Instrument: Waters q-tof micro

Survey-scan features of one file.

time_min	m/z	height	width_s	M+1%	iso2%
8.13	946.784	1.7e3	2	-	-
8.13	965.837	1.5e3	3	-	-
8.14	1005.865	8.2e3	8	-	-
8.14	869.714	1.4e3	1	-	-
8.14	1000.781	3.4e3	7	-	-
8.14	903.722	2.6e3	3	-	-
8.14	326.378	1.6e3	14	-	-
8.14	1030.879	2.9e3	9	95	75
8.14	1025.791	2.4e3	3	61	-
8.14	962.759	2.0e3	3	61	-
8.14	708.511	1.8e3	4	40	-
8.14	1035.841	1.7e3	5	-	-
8.14	722.510	1.6e3	10	-	-
8.14	964.849	1.5e3	2	-	-
8.14	888.734	1.4e3	1	-	-
8.15	940.833	1.1e4	7	-	-
8.15	834.789	3.4e3	3	-	-
8.15	1001.776	1.4e3	3	55	-
8.15	919.771	5.3e3	6	63	-
8.15	935.750	4.7e3	3	60	-
8.15	945.789	3.3e3	5	-	-
8.15	961.767	2.7e3	3	70	-
8.15	1080.954	1.5e3	2	40	-
8.16	966.849	5.5e3	7	-	-
8.16	835.793	1.8e3	3	-	-
8.17	986.846	2.8e3	3	70	-
8.17	808.777	2.7e3	2	62	-
8.17	945.777	1.7e3	2	-	-
8.17	186.224	1.5e3	2	-	-
8.17	721.507	2.9e3	6	-	-
8.17	186.221	1.8e3	4	-	-
8.17	971.800	1.4e3	2	-	-
8.17	938.843	1.9e3	6	-	-
8.18	1032.883	2.1e3	1	-	-
8.18	288.922	1.4e3	15	-	-
8.18	951.843	1.5e3	2	-	-
8.18	409.380	1.4e3	3	-	-
8.19	936.824	2.1e3	2	-	-
8.19	926.738	1.9e3	3	26	-
8.19	958.868	3.2e3	5	-	-
8.19	858.785	2.5e3	3	-	-
8.19	976.766	2.0e3	3	-	-
8.19	604.539	2.0e3	4	-	-
8.19	916.780	1.9e3	2	-	-
8.19	962.835	1.5e3	2	-	-
8.19	859.781	2.6e3	3	-	-
8.19	961.840	2.4e3	3	52	-
8.20	957.777	2.5e3	2	-	-
8.20	992.866	2.3e3	6	-	-
8.20	1053.922	1.8e3	4	-	-
8.20	932.857	8.9e3	4	32	-
8.20	951.764	2.3e3	4	-	-
8.20	931.757	2.3e3	2	57	-
8.20	603.533	3.7e3	4	-	-
8.20	971.866	1.6e3	3	-	-
8.20	877.082	1.4e3	1	-	-
8.21	916.802	3.8e3	2	-	-
8.21	935.800	3.2e3	2	-	-
8.21	951.752	1.8e3	3	-	-
8.21	833.771	1.4e3	3	-	-
8.22	577.519	1.1e4	3	35	-
8.22	889.769	3.7e3	2	71	-
8.22	925.831	1.5e3	4	-	-
8.23	858.753	3.9e3	2	-	-
8.23	579.529	2.1e3	3	-	-
8.24	935.797	3.6e3	1	-	-
8.24	1032.885	1.4e3	3	-	-
8.24	866.800	1.0e4	2	34	14
8.24	551.504	9.5e3	3	43	9
8.25	845.699	1.2e4	2	64	29
8.25	888.801	1.9e3	2	-	-
8.25	858.777	5.2e3	2	-	-
8.26	858.787	5.3e3	3	55	-
8.26	367.334	1.7e3	6	-	-
8.26	163.147	1.4e3	4	-	-
8.26	961.819	3.3e3	2	-	-
8.26	696.659	2.1e3	3	-	-
8.26	273.258	2.0e3	4	-	-
8.26	689.559	1.9e3	2	53	-
8.26	998.883	1.8e3	4	-	-
8.27	1019.951	5.3e3	2	81	38
8.27	257.226	3.4e3	3	18	-
8.27	203.180	2.8e3	3	-	-
8.27	962.841	2.6e3	3	59	-
8.27	215.180	2.1e3	3	-	-
8.27	259.242	2.6e3	2	-	-
8.27	219.211	2.6e3	3	-	-
8.27	229.196	2.1e3	3	-	-
8.27	217.195	1.7e3	4	-	-
8.27	987.824	1.4e3	1	-	-
8.27	149.133	3.6e3	4	-	-
8.27	175.149	3.5e3	3	22	-
8.27	189.164	3.2e3	3	-	-
8.27	247.242	1.6e3	3	-	-
8.27	121.101	1.4e3	3	-	-
8.28	694.649	1.1e4	3	53	-
8.28	161.133	7.5e3	3	-	-
8.28	699.606	6.7e3	3	55	-
8.28	147.117	4.5e3	3	11	-
8.28	243.211	4.4e3	3	26	-
8.28	135.117	4.2e3	3	-	-
8.28	233.226	2.9e3	3	-	-
8.28	287.273	2.6e3	3	-	-
8.29	647.578	2.5e3	2	-	-
8.29	186.226	1.4e3	2	-	-
8.30	834.791	1.1e4	5	62	-
8.30	721.670	7.7e3	3	29	-
8.30	936.828	3.9e3	3	-	-
8.30	383.330	3.0e3	2	-	-
8.30	561.523	2.1e3	5	-	-
8.30	790.560	1.7e3	14	-	-
8.30	817.760	1.7e3	5	-	-
8.31	839.772	1.1e4	5	-	-
8.31	725.621	7.8e3	3	52	16
8.31	945.856	2.7e3	4	-	-
8.31	830.717	2.1e3	2	-	-
8.31	741.590	2.0e3	1	-	-
8.31	536.510	1.6e3	1	-	-
8.31	921.790	7.2e3	5	68	-
8.31	995.876	7.1e3	4	70	-
8.31	862.807	3.3e3	2	-	-
8.31	897.723	2.1e3	2	-	-
8.31	872.712	1.4e3	2	-	-
8.31	1006.880	8.8e3	6	-	-
8.31	1008.889	4.2e3	5	-	-
8.31	1032.886	3.4e3	2	-	-
8.31	977.780	2.7e3	3	31	-
8.31	937.833	2.5e3	4	-	-
8.31	564.543	1.9e3	3	-	-
8.31	948.797	1.4e3	2	-	-
8.32	975.780	9.3e3	4	-	-
8.32	839.785	9.3e3	4	-	-
8.32	535.510	4.3e3	3	48	-
8.32	919.843	4.2e3	3	-	-
8.32	843.733	3.0e3	2	-	-
8.32	987.825	2.2e3	1	-	-
8.32	915.764	1.5e3	2	-	-
8.32	859.711	1.5e3	3	-	-
8.32	1022.896	1.5e3	5	-	-
8.32	860.807	6.3e3	5	73	-
8.32	746.681	6.0e3	3	63	30
8.32	958.864	3.5e3	3	-	-
8.32	791.751	2.7e3	3	-	-
8.32	751.634	2.3e3	2	-	-
8.32	901.843	1.5e3	2	-	-
8.32	1007.883	7.8e3	6	-	-
8.32	813.731	6.9e3	4	-	-
8.32	1011.836	3.0e3	3	-	-
8.33	808.776	8.8e3	4	58	-
8.33	911.750	7.8e3	4	-	-
8.33	969.860	7.7e3	13	69	29
8.33	976.782	5.6e3	5	-	-
8.33	537.524	3.6e3	4	-	-
8.33	563.539	3.6e3	6	-	-
8.33	849.803	2.6e3	3	-	-
8.33	886.815	2.5e3	2	-	-
8.33	1047.909	1.5e3	2	-	-
8.33	863.793	1.4e3	2	-	-
8.33	949.765	1.1e4	4	62	27
8.33	1032.893	3.7e3	5	80	49
8.33	836.792	3.7e3	4	-	-
8.33	1067.918	2.6e3	3	38	-
8.33	948.807	2.0e3	3	-	-
8.33	888.825	1.7e3	2	-	-
8.33	901.826	1.5e3	3	-	-
8.33	792.756	1.4e3	2	-	-
8.33	841.744	1.4e3	2	-	-
8.33	814.734	4.3e3	3	-	-
8.33	1021.894	2.4e3	4	-	-
8.34	912.750	4.7e3	4	53	9
8.34	509.493	3.7e3	2	32	-
8.34	841.763	1.5e3	3	-	-
8.34	937.764	3.8e3	4	74	30
8.34	1066.915	3.5e3	3	-	-
8.34	787.715	3.5e3	2	63	-
8.34	782.760	3.2e3	2	61	16
8.34	856.744	2.7e3	2	-	-
8.34	810.775	2.1e3	4	36	-
8.34	803.689	1.7e3	2	-	-
8.34	326.379	1.4e3	7	-	-
8.34	239.149	1.4e3	15	-	-
8.34	885.731	7.8e3	3	63	26
8.34	1040.902	5.2e3	3	61	25
8.34	884.806	2.6e3	4	-	-
8.34	1012.839	2.0e3	5	-	-
8.34	538.527	1.6e3	4	-	-
8.35	839.746	6.2e3	2	-	-
8.35	772.697	5.5e3	2	71	27
8.35	840.765	4.8e3	2	-	-
8.35	1001.790	4.6e3	4	56	-
8.35	941.792	2.2e3	4	-	-
8.35	793.624	1.9e3	2	-	-
8.35	985.820	6.9e3	7	70	31
8.35	777.656	2.0e3	2	-	-
8.35	984.877	1.8e3	3	-	-
8.35	810.788	1.4e3	1	-	-
8.36	875.817	2.4e3	6	-	-
8.36	939.866	1.7e3	1	-	-
8.36	957.770	1.4e3	3	73	-
8.36	383.363	2.2e3	4	-	-
8.36	1027.813	1.9e3	5	58	-
8.36	859.718	3.0e3	3	53	28
8.36	867.820	1.6e3	3	-	-
8.37	880.823	1.8e3	3	-	-
8.37	843.743	5.4e3	3	66	-
8.37	937.841	3.7e3	2	-	-
8.37	923.748	3.5e3	2	-	-
8.37	1011.836	2.0e3	3	-	-
8.37	963.838	1.5e3	3	-	-
8.37	301.141	1.4e3	7	-	-
8.37	968.856	4.7e3	3	-	-
8.37	840.790	3.4e3	1	30	-
8.37	830.724	1.5e3	2	-	-
8.38	915.778	3.8e3	2	-	-
8.38	862.819	3.5e3	4	-	-
8.38	939.855	2.1e3	1	-	-
8.38	973.815	1.8e3	2	-	-
8.39	931.750	2.3e3	3	82	-
8.39	383.368	2.0e3	1	37	-
8.39	947.803	3.4e3	6	76	-
8.39	867.777	2.0e3	2	-	-
8.39	843.726	1.5e3	1	-	-
8.39	942.848	7.8e3	9	-	-
8.39	884.766	1.6e3	1	-	-
8.39	973.882	1.6e3	2	-	-
8.40	912.835	9.9e3	6	-	-
8.40	938.847	3.6e3	3	-	-
8.40	708.507	1.8e3	2	-	-
8.40	195.122	1.5e3	15	-	-
8.40	917.805	7.3e3	1	-	-
8.40	918.789	3.0e3	1	-	-
8.40	963.781	2.5e3	4	-	-
8.40	953.855	2.4e3	2	-	-
8.40	863.823	1.7e3	2	-	-
8.41	949.797	1.8e3	2	-	-
8.41	989.795	1.5e3	4	-	-
8.41	913.840	6.6e3	3	46	15
8.41	563.539	1.6e3	3	-	-
8.41	892.786	3.3e3	2	-	-
8.41	960.877	2.8e3	1	-	-
8.41	837.807	1.6e3	3	-	-
8.42	927.849	1.8e3	3	-	-
8.42	886.822	8.4e3	3	64	-
8.42	943.837	4.4e3	2	-	-
8.42	891.789	3.9e3	3	59	-
8.42	907.754	2.9e3	3	-	-
8.42	722.510	1.6e3	7	-	-
8.43	963.825	2.2e3	3	-	-
8.43	1007.899	2.0e3	1	-	-
8.43	979.804	1.8e3	1	-	-
8.43	708.515	1.5e3	2	50	-
8.43	888.823	2.3e3	4	-	-
8.43	918.841	1.8e3	1	-	-
8.43	1033.880	1.8e3	3	-	-
8.43	994.873	1.5e3	4	61	-
8.44	977.792	5.8e3	9	74	29
8.44	823.786	1.4e3	2	-	-
8.44	938.851	5.7e3	3	59	-
8.44	960.888	3.8e3	4	-	-
8.44	411.406	1.5e3	3	-	-
8.44	605.552	2.4e3	4	-	-
8.44	979.878	1.4e3	2	-	-
8.45	998.895	2.7e3	8	-	-
8.45	948.876	2.4e3	2	-	-
8.45	917.804	2.3e3	3	-	-
8.45	887.801	1.9e3	2	-	-
8.45	1004.807	1.7e3	4	-	-
8.47	908.853	7.5e3	4	-	-
8.47	914.842	2.4e3	2	-	-
8.47	1034.905	2.3e3	2	-	-
8.47	935.893	1.8e3	2	-	-
8.47	861.802	1.4e3	4	-	-
8.47	964.869	2.3e3	2	56	-
8.47	577.520	2.2e3	4	42	-
8.47	579.534	3.7e3	3	-	-
8.47	1007.880	2.5e3	4	-	-
8.47	367.337	1.4e3	4	-	-
8.48	947.876	2.9e3	2	-	-
8.48	969.864	1.4e3	2	-	-
8.48	886.810	3.7e3	2	-	-
8.48	551.499	2.0e3	3	-	-
8.48	862.810	1.8e3	3	-	-
8.49	1023.908	1.6e3	5	84	37
8.49	722.510	1.7e3	8	-	-
8.49	887.834	1.6e3	2	-	-
8.50	1004.789	1.5e3	2	-	-
8.50	1010.902	3.0e3	9	-	-
8.50	887.817	1.9e3	3	-	-
8.50	1029.820	1.8e3	7	73	-
8.50	1011.891	1.5e3	2	-	-
8.51	987.834	4.4e3	6	-	-
8.51	1003.807	3.0e3	8	83	37
8.51	708.509	1.8e3	12	-	-
8.51	834.792	1.5e3	3	-	-
8.51	961.821	8.7e3	11	75	-
8.51	1014.853	2.5e3	6	-	-
8.51	979.806	2.2e3	1	-	-
8.51	970.874	1.9e3	2	-	-
8.51	875.723	1.9e3	1	-	-
8.51	965.792	1.6e3	5	84	-
8.52	988.839	2.9e3	7	-	-
8.52	383.329	2.7e3	2	-	-
8.52	973.888	1.6e3	4	-	-
8.52	889.839	3.9e3	5	-	-
8.52	997.892	3.6e3	11	-	-
8.52	963.824	2.3e3	4	-	-
8.52	950.824	1.7e3	6	-	-
8.52	195.123	1.5e3	5	-	-
8.53	846.799	2.2e3	2	-	-
8.53	1039.864	1.8e3	3	-	-
8.53	696.661	3.9e3	3	64	20
8.53	970.879	3.1e3	3	-	-
8.53	951.768	2.9e3	1	-	-
8.53	663.479	2.0e3	2	-	-
8.53	944.863	7.7e3	5	-	-
8.53	1034.909	6.0e3	4	59	31
8.53	903.846	5.2e3	3	-	-
8.53	696.667	5.1e3	2	48	15
8.53	888.836	4.8e3	6	-	-
8.53	890.846	4.0e3	4	-	-
8.53	701.620	4.0e3	2	39	-
8.53	949.821	2.8e3	4	-	-
8.53	940.786	1.6e3	4	-	-
8.54	722.682	4.9e3	2	50	16
8.54	589.556	4.3e3	3	44	-
8.54	728.637	2.1e3	2	-	-
8.54	301.141	1.6e3	5	-	-
8.54	1061.927	1.5e3	6	-	-
8.54	748.691	3.1e3	1	-	-
8.54	845.796	2.8e3	4	-	-
8.54	975.829	1.6e3	2	-	-
8.55	923.803	6.0e3	4	60	31
8.55	939.778	2.8e3	4	-	-
8.55	1029.836	1.6e3	3	-	-
8.55	869.774	2.2e3	2	32	-
8.55	702.629	1.7e3	1	-	-
8.55	1008.896	8.5e3	8	74	-
8.55	858.744	6.6e3	3	-	-
8.55	727.636	2.7e3	3	-	-
8.56	877.833	8.5e3	3	-	-
8.56	895.845	1.8e3	3	-	-
8.56	914.771	1.5e3	4	-	-
8.56	864.830	8.4e3	4	40	-
8.56	819.780	7.6e3	3	59	21
8.56	371.358	2.9e3	4	-	-
8.56	912.840	1.8e3	2	-	-
8.56	748.697	9.6e3	2	65	-
8.56	753.652	4.5e3	3	62	12
8.56	859.744	2.7e3	3	-	-
8.56	1013.850	2.6e3	7	-	-
8.56	921.850	2.0e3	3	-	-
8.56	769.626	1.9e3	3	62	-
8.56	960.884	1.7e3	1	-	-
8.57	913.762	2.6e3	6	-	-
8.57	921.862	1.8e3	2	-	-
8.57	960.824	1.5e3	2	-	-
8.57	670.656	1.8e3	2	-	-
8.57	161.133	1.7e3	3	-	-
8.57	897.789	6.6e3	4	57	-
8.57	565.552	4.1e3	4	25	-
8.57	675.606	2.1e3	2	-	-
8.57	670.648	1.7e3	1	46	-
8.58	793.763	5.9e3	2	57	-
8.58	774.713	4.2e3	2	48	-
8.58	551.502	2.4e3	4	-	-
8.58	839.823	2.4e3	2	-	-
8.58	779.666	1.7e3	3	-	-
8.58	912.830	1.6e3	3	73	-
8.58	831.720	6.5e3	2	61	-
8.58	851.818	5.1e3	3	-	-
8.58	794.761	2.9e3	2	-	-
8.58	987.833	2.9e3	3	-	-
8.59	879.818	2.1e3	2	-	-
8.59	800.722	1.7e3	1	61	-
8.59	907.832	1.5e3	2	-	-
8.59	866.819	8.3e3	5	47	-
8.60	871.774	3.4e3	3	60	30
8.60	915.854	3.0e3	6	52	-
8.60	887.750	2.3e3	2	54	-
8.60	944.879	1.6e3	3	-	-
8.60	980.834	1.5e3	1	-	-
8.61	919.820	3.4e3	4	70	24
8.61	935.789	2.8e3	4	79	-
8.61	909.780	2.3e3	3	-	-
8.61	987.919	2.1e3	1	-	-
8.62	965.841	3.2e3	4	30	-
8.62	961.801	2.2e3	3	-	-
8.62	852.799	1.5e3	2	-	-
8.62	894.803	1.9e3	2	47	-
8.62	938.832	7.0e3	2	-	-
8.62	999.909	4.9e3	3	68	-
8.64	979.810	1.0e4	5	74	31
8.64	1005.825	4.8e3	6	78	-
8.64	989.852	4.7e3	7	87	-
8.64	941.873	2.2e3	3	-	-
8.64	1015.857	1.6e3	2	-	-
8.64	1013.920	1.5e3	3	-	-
8.64	963.836	1.2e4	4	69	-
8.64	991.873	1.6e3	2	27	-
8.64	1012.902	1.4e3	2	-	-
